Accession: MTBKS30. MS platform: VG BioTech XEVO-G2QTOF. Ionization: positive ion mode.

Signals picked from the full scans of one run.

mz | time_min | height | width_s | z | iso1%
245.116 | 12.56 | 9.3e2 | 2 | - | -
349.176 | 12.57 | 4.5e2 | 1 | - | -
236.963 | 12.57 | 7.1e2 | 10 | - | -
557.089 | 12.57 | 5.6e2 | 1 | - | -
171.148 | 12.57 | 4.8e2 | 1 | - | -
130.158 | 12.58 | 8.3e2 | 5 | - | -
236.957 | 12.58 | 5.0e2 | 1 | - | -
153.138 | 12.58 | 1.1e3 | 5 | - | -
240.159 | 12.59 | 6.6e2 | 5 | - | -
146.980 | 12.59 | 1.2e3 | 5 | - | -
254.157 | 12.59 | 5.2e2 | 1 | - | -
236.142 | 12.59 | 4.9e2 | 1 | - | -
254.154 | 12.60 | 5.0e2 | 3 | - | -
171.149 | 12.60 | 4.9e2 | 5 | - | -
202.182 | 12.61 | 4.6e2 | 2 | - | -
225.168 | 12.61 | 4.6e2 | 3 | - | -
289.139 | 12.61 | 5.4e2 | 1 | - | -
112.087 | 12.61 | 9.6e2 | 7 | - | -
335.203 | 12.63 | 4.3e2 | 1 | - | -
104.107 | 12.63 | 1.2e3 | 6 | - | -
234.961 | 12.64 | 5.1e2 | 2 | - | -
236.146 | 12.65 | 4.5e2 | 1 | - | -
202.179 | 12.65 | 4.4e2 | 6 | - | -
289.144 | 12.66 | 6.6e2 | 1 | - | -
254.153 | 12.66 | 5.1e2 | 1 | - | -
289.139 | 12.67 | 6.3e2 | 2 | - | -
234.963 | 12.67 | 5.8e2 | 3 | - | -
367.188 | 12.69 | 4.3e2 | 2 | - | -
245.114 | 12.69 | 9.6e2 | 2 | - | -
236.964 | 12.70 | 5.6e2 | 2 | - | -
349.177 | 12.70 | 5.1e2 | 3 | - | -
245.109 | 12.70 | 5.4e2 | 1 | - | -
289.143 | 12.71 | 5.8e2 | 2 | - | -
128.106 | 12.72 | 1.3e3 | 4 | - | -
153.138 | 12.72 | 4.3e2 | 2 | - | -
245.115 | 12.73 | 1.0e3 | 4 | - | -
234.964 | 12.74 | 6.2e2 | 5 | - | -
124.087 | 12.74 | 5.4e2 | 6 | - | -
245.118 | 12.74 | 6.9e2 | 1 | - | -
289.138 | 12.74 | 4.7e2 | 3 | - | -
349.177 | 12.74 | 5.6e2 | 2 | - | -
146.980 | 12.75 | 8.5e2 | 4 | - | -
289.142 | 12.75 | 5.4e2 | 2 | - | -
409.176 | 12.77 | 4.6e2 | 1 | - | -
284.910 | 12.77 | 9.9e2 | 1 | - | -
975.553 | 12.77 | 7.8e2 | 1 | - | -
391.043 | 12.77 | 7.2e2 | 1 | - | -
341.899 | 12.77 | 4.8e2 | 1 | - | -
543.134 | 12.77 | 4.4e2 | 1 | - | -
249.044 | 12.78 | 1.4e3 | 1 | - | -
411.095 | 12.78 | 1.0e3 | 1 | - | -
110.008 | 12.78 | 1.0e3 | 1 | - | -
409.182 | 12.78 | 8.8e2 | 1 | - | -
425.158 | 12.78 | 8.8e2 | 1 | - | -
125.972 | 12.78 | 8.3e2 | 0 | - | -
190.976 | 12.78 | 7.9e2 | 0 | - | -
183.977 | 12.78 | 6.2e2 | 1 | - | -
249.125 | 12.78 | 6.1e2 | 1 | - | -
182.024 | 12.78 | 5.8e2 | 1 | - | -
453.209 | 12.78 | 5.5e2 | 1 | - | -
438.043 | 12.78 | 5.3e2 | 1 | - | -
497.241 | 12.78 | 4.6e2 | 1 | - | -
160.097 | 12.78 | 1.4e3 | 1 | - | -
354.932 | 12.78 | 1.1e3 | 2 | - | -
335.073 | 12.78 | 1.1e3 | 1 | - | -
975.537 | 12.78 | 8.2e2 | 1 | 1 | 49
393.057 | 12.78 | 7.2e2 | 1 | - | -
138.054 | 12.78 | 6.0e2 | 1 | - | -
142.086 | 12.78 | 5.8e2 | 1 | - | -
427.167 | 12.78 | 5.6e2 | 0 | - | -
121.065 | 12.78 | 5.5e2 | 0 | - | -
337.097 | 12.78 | 5.2e2 | 1 | - | -
176.013 | 12.78 | 5.2e2 | 1 | - | -
116.070 | 12.78 | 5.0e2 | 1 | - | -
323.073 | 12.78 | 4.9e2 | 1 | - | -
178.990 | 12.78 | 8.8e2 | 3 | - | -
392.042 | 12.78 | 6.2e2 | 1 | - | -
449.107 | 12.78 | 1.1e3 | 2 | - | -
648.205 | 12.78 | 6.1e2 | 1 | 1 | 34
353.079 | 12.78 | 5.3e2 | 1 | - | -
399.039 | 12.78 | 4.6e2 | 1 | - | -
127.038 | 12.78 | 9.2e2 | 1 | - | -
282.996 | 12.78 | 9.1e2 | 1 | - | -
145.049 | 12.78 | 8.6e2 | 1 | - | -
648.213 | 12.78 | 8.0e2 | 1 | - | -
236.991 | 12.78 | 5.9e2 | 1 | - | -
353.088 | 12.78 | 5.6e2 | 1 | - | -
224.989 | 12.79 | 1.1e3 | 2 | - | -
313.905 | 12.79 | 8.6e2 | 1 | - | -
200.025 | 12.79 | 8.4e2 | 1 | - | -
203.562 | 12.79 | 6.3e2 | 1 | - | -
343.927 | 12.79 | 5.7e2 | 2 | - | -
161.022 | 12.79 | 5.2e2 | 1 | - | -
204.065 | 12.79 | 4.9e2 | 1 | - | -
278.999 | 12.79 | 4.4e2 | 1 | - | -
241.052 | 12.79 | 4.2e2 | 1 | - | -
188.975 | 12.79 | 1.1e3 | 1 | - | -
278.015 | 12.79 | 7.5e2 | 1 | - | -
201.023 | 12.79 | 4.7e2 | 1 | - | -
302.897 | 12.79 | 1.1e3 | 2 | 1 | 15
137.963 | 12.79 | 5.8e2 | 2 | - | -
113.102 | 12.79 | 4.4e2 | 1 | - | -
148.060 | 12.79 | 9.8e2 | 2 | - | -
220.538 | 12.79 | 8.7e2 | 1 | - | -
284.992 | 12.79 | 4.2e2 | 1 | - | -
130.049 | 12.79 | 1.2e3 | 2 | - | -
291.889 | 12.79 | 1.1e3 | 1 | - | -
293.885 | 12.79 | 9.2e2 | 1 | - | -
132.530 | 12.79 | 8.1e2 | 2 | - | -
109.521 | 12.79 | 7.7e2 | 2 | - | -
153.960 | 12.79 | 5.1e2 | 1 | - | -
143.982 | 12.80 | 9.8e2 | 1 | - | -
158.986 | 12.80 | 9.8e2 | 2 | - | -
114.016 | 12.80 | 8.1e2 | 3 | - | -
117.959 | 12.80 | 6.2e2 | 2 | - | -
144.989 | 12.80 | 5.9e2 | 1 | - | -
95.044 | 12.80 | 5.1e2 | 1 | - | -
94.545 | 12.80 | 5.0e2 | 2 | - | -
138.983 | 12.80 | 4.5e2 | 1 | - | -
181.987 | 12.80 | 8.5e2 | 2 | - | -
99.512 | 12.80 | 8.3e2 | 2 | - | -
98.961 | 12.80 | 5.3e2 | 1 | - | -
91.006 | 12.80 | 9.3e2 | 1 | - | -
154.966 | 12.80 | 8.0e2 | 1 | - | -
89.506 | 12.80 | 7.9e2 | 1 | - | -
99.969 | 12.80 | 6.4e2 | 1 | - | -
190.978 | 12.80 | 5.1e2 | 2 | - | -
180.005 | 12.80 | 5.9e2 | 0 | - | -
144.986 | 12.80 | 6.6e2 | 1 | - | -
236.957 | 12.80 | 4.9e2 | 1 | - | -
174.955 | 12.80 | 8.5e2 | 3 | - | -
115.964 | 12.81 | 1.4e3 | 2 | - | -
203.973 | 12.81 | 5.3e2 | 1 | - | -
125.985 | 12.81 | 5.3e2 | 1 | - | -
284.909 | 12.81 | 5.2e2 | 2 | - | -
125.971 | 12.81 | 4.5e2 | 1 | - | -
201.975 | 12.81 | 9.9e2 | 2 | - | -
176.953 | 12.81 | 6.2e2 | 3 | - | -
167.011 | 12.81 | 6.8e2 | 2 | - | -
92.502 | 12.81 | 5.1e2 | 3 | - | -
102.033 | 12.81 | 4.7e2 | 2 | - | -
169.975 | 12.81 | 4.4e2 | 2 | - | -
154.987 | 12.82 | 4.3e2 | 1 | - | -
256.917 | 12.83 | 6.7e2 | 3 | - | -
242.982 | 12.85 | 5.1e2 | 4 | - | -
154.963 | 12.85 | 4.9e2 | 0 | - | -
169.977 | 12.86 | 5.0e2 | 3 | - | -
182.984 | 12.87 | 8.9e2 | 2 | - | -
140.952 | 12.87 | 4.8e2 | 2 | - | -
130.008 | 12.87 | 9.8e2 | 3 | - | -
167.998 | 12.88 | 9.4e2 | 4 | - | -
143.039 | 12.88 | 6.0e2 | 2 | - | -
154.966 | 12.88 | 4.3e2 | 3 | - | -
165.983 | 12.88 | 7.9e2 | 3 | - | -
89.506 | 12.88 | 5.6e2 | 1 | - | -
149.988 | 12.88 | 7.3e2 | 3 | - | -
137.963 | 12.88 | 4.8e2 | 1 | - | -
126.971 | 12.88 | 1.2e3 | 4 | - | -
174.956 | 12.90 | 9.9e2 | 1 | - | -
172.957 | 12.90 | 6.5e2 | 1 | - | -
284.912 | 12.91 | 5.0e2 | 1 | - | -
249.914 | 12.92 | 4.8e2 | 2 | - | -
241.882 | 12.92 | 1.1e3 | 1 | - | -
284.910 | 12.93 | 5.1e2 | 1 | - | -
130.011 | 12.93 | 4.7e2 | 1 | - | -
165.982 | 12.94 | 7.5e2 | 3 | - | -
143.039 | 12.94 | 4.7e2 | 5 | - | -
254.916 | 12.94 | 7.4e2 | 4 | - | -
195.992 | 12.94 | 7.3e2 | 2 | - | -
282.910 | 12.94 | 1.2e3 | 3 | - | -
90.505 | 12.94 | 5.3e2 | 2 | - | -
256.919 | 12.94 | 4.9e2 | 1 | - | -
144.983 | 12.94 | 6.8e2 | 2 | - | -
126.974 | 12.95 | 5.7e2 | 1 | - | -
167.996 | 12.95 | 6.7e2 | 1 | 1 | 19
186.982 | 12.95 | 4.6e2 | 2 | - | -
144.981 | 12.95 | 5.8e2 | 3 | - | -
195.995 | 12.96 | 5.7e2 | 2 | - | -
158.007 | 12.96 | 7.1e2 | 1 | - | -
130.007 | 12.96 | 7.3e2 | 5 | - | -
110.520 | 12.97 | 6.3e2 | 4 | - | -
139.987 | 12.98 | 5.0e2 | 3 | - | -
90.507 | 12.98 | 4.3e2 | 3 | - | -
241.884 | 13.01 | 7.7e2 | 1 | - | -
195.993 | 13.01 | 5.6e2 | 5 | - | -
169.977 | 13.02 | 8.2e2 | 6 | - | -
98.511 | 13.04 | 6.0e2 | 4 | - | -
199.987 | 13.05 | 5.5e2 | 1 | - | -
202.950 | 13.05 | 4.3e2 | 5 | - | -
154.967 | 13.05 | 5.5e2 | 3 | - | -
169.978 | 13.06 | 9.4e2 | 1 | - | -
182.960 | 13.06 | 5.3e2 | 1 | - | -
154.964 | 13.08 | 5.0e2 | 1 | - | -
202.954 | 13.08 | 4.5e2 | 2 | - | -
98.509 | 13.09 | 4.2e2 | 1 | - | -
142.961 | 13.10 | 4.3e2 | 1 | - | -
202.950 | 13.10 | 4.4e2 | 1 | - | -
169.976 | 13.11 | 9.2e2 | 8 | - | -
199.988 | 13.11 | 5.7e2 | 2 | - | -
182.962 | 13.12 | 5.1e2 | 3 | - | -
